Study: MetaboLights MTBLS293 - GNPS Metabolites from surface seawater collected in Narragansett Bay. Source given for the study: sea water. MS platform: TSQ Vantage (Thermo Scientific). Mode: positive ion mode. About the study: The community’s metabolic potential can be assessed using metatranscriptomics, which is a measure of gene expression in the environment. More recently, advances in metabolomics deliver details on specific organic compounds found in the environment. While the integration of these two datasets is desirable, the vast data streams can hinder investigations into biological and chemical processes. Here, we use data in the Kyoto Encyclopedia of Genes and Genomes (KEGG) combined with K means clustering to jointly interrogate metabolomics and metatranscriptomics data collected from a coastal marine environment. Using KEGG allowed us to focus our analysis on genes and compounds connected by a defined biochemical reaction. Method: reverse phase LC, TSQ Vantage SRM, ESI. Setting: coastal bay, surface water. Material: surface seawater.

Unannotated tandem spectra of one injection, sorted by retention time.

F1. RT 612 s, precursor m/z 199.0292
68.9070 / 4651; 80.8823 / 4456; 82.9081 / 10000; 92.9878 / 3015; 94.9670 / 3960; 97.0241 / 7375; 100.0136 / 4446; 107.0543 / 5250; 110.9743 / 3158; 114.0260 / 2346; 120.9805 / 4004; 125.0138 / 2292; 128.1274 / 3247; 157.9691 / 9885

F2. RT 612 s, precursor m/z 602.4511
188.9705 / 7905; 212.0348 / 4077; 357.3397 / 3242; 391.0498 / 2289; 430.0460 / 5649; 445.1161 / 2480; 460.3688 / 3264; 488.0606 / 3574; 500.2016 / 10000; 523.8137 / 5508; 537.7678 / 5732; 538.9481 / 6660; 545.0278 / 2046; 546.2546 / 6875

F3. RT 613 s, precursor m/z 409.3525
212.2688 / 4397; 249.1612 / 710; 303.9601 / 519; 322.1493 / 722; 329.2602 / 994; 354.7283 / 1193; 362.9940 / 2245; 369.3717 / 643; 372.9835 / 592; 374.3759 / 531; 388.4442 / 696; 389.7312 / 566; 390.9703 / 10000; 400.8857 / 1621

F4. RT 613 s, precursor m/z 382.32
196.0749 / 419; 212.1070 / 10000; 216.2407 / 931; 260.2341 / 1385; 317.7694 / 524; 336.2973 / 739; 336.8788 / 1772; 339.2566 / 573; 340.7659 / 1019; 346.1253 / 653; 351.1657 / 803; 364.2186 / 3074; 365.1266 / 1002; 373.0812 / 3755

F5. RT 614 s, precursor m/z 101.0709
57.1051 / 328; 58.8268 / 2588; 59.8959 / 10000; 72.8585 / 449; 82.9455 / 1777

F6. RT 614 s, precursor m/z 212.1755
84.9423 / 1780; 111.9936 / 356; 152.0633 / 834; 154.0571 / 4490; 155.0775 / 792; 167.0673 / 2095; 169.1178 / 204; 170.0642 / 404; 171.0898 / 3901; 172.0378 / 4375; 179.1125 / 1611; 196.1258 / 10000; 197.0110 / 277

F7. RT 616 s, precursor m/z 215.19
84.9733 / 1541; 85.9801 / 592; 152.1137 / 473; 153.0906 / 417; 154.1255 / 2288; 155.0735 / 4338; 167.1353 / 1026; 168.0944 / 1186; 173.8365 / 465; 179.1017 / 635; 180.1584 / 1340; 196.1576 / 4219; 197.1542 / 10000; 197.8838 / 581

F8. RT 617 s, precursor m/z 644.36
317.1532 / 1968; 328.1339 / 1451; 441.0537 / 5938; 468.3737 / 1098; 469.0595 / 1093; 495.3675 / 964; 498.0869 / 10000; 501.2033 / 1013; 513.2413 / 1372; 542.7953 / 1455; 567.3931 / 1318; 585.0598 / 1993; 625.8397 / 1110; 626.3708 / 4250

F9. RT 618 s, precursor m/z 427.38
129.0862 / 3167; 140.9342 / 1394; 208.9902 / 1720; 269.0139 / 10000; 286.9727 / 4912; 295.3208 / 916; 331.0656 / 854; 359.4170 / 729; 390.7816 / 983; 392.1728 / 1216; 396.3314 / 732; 399.0764 / 586; 409.0878 / 4482; 410.1911 / 1371

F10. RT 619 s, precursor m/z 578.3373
176.9188 / 248; 279.0304 / 405; 308.9410 / 266; 323.2956 / 215; 367.2249 / 221; 368.2330 / 463; 398.1479 / 308; 498.9407 / 308; 517.0962 / 392; 543.1504 / 1556; 544.0678 / 612; 560.6637 / 308; 561.2135 / 10000; 562.1744 / 5767

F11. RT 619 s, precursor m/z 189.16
81.0418 / 533; 105.0618 / 674; 116.0795 / 962; 143.0622 / 504; 144.9359 / 670; 147.1651 / 548; 147.8956 / 10000; 161.1912 / 1483; 166.0088 / 1692; 168.2114 / 2852; 169.2192 / 404; 170.9903 / 3435; 172.1356 / 2639; 176.8287 / 1677

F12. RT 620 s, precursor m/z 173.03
89.8854 / 407; 131.8960 / 10000; 154.0176 / 295; 155.0285 / 3076; 155.9768 / 3855
